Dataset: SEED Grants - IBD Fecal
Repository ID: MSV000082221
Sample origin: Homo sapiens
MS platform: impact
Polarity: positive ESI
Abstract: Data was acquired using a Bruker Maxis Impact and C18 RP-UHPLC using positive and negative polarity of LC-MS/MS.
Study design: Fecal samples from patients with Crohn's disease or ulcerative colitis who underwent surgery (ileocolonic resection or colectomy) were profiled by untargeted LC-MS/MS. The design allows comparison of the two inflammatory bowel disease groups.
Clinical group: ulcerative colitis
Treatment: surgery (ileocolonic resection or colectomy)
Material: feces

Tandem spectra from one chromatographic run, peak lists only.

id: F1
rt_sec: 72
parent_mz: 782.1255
peak_mz: [144.0797,622.0284,161.1064,145.0826,623.0292,146.0892]
height: [100,24,22,13,3,2]

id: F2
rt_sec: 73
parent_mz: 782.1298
peak_mz: [144.0802,161.1061,622.0264,145.0829,623.0317,143.0737]
height: [100,26,19,10,4,2]

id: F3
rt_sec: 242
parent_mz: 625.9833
peak_mz: [623.0317,622.0291,624.0349,541.0078,540.0063,559.0199,478.9911,477.9892,476.9946,542.0115,393.9727]
height: [100,18,17,10,5,4,3,2,2,2,2]

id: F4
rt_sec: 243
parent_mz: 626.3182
peak_mz: [623.0323,624.0347,541.0085,622.0287,559.0190,478.9912,476.9951,394.9764,540.0071,542.0098,331.9527,477.9861]
height: [100,29,12,5,5,4,3,3,3,2,2,2]

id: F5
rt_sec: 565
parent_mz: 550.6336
peak_mz: [550.6287,298.3431]
height: [100,5]

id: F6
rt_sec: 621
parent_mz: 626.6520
peak_mz: [623.0316,624.0339,541.0111,625.0357,477.9909,559.0177,542.0026,478.9868,622.0287,540.0089,190.9024,479.9943,476.9967,393.9712,331.9515,351.9574,415.9777,456.9862,455.9858,560.0254,475.9976,395.9789]
height: [100,67,12,8,7,7,6,5,4,4,4,4,4,3,3,3,3,3,3,3,2,2]

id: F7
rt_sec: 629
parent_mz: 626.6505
peak_mz: [623.0317,624.0344,541.0087,625.0399,622.0274,476.9997,559.0142,540.0081,190.8981,542.0131,478.9929,416.9752,477.9865,558.0142,415.9763,413.9721,394.9764,125.9939,479.9901,475.9951,414.9742,331.9492]
height: [100,64,18,8,8,6,5,5,5,4,4,4,4,3,3,3,3,3,2,2,2,2]
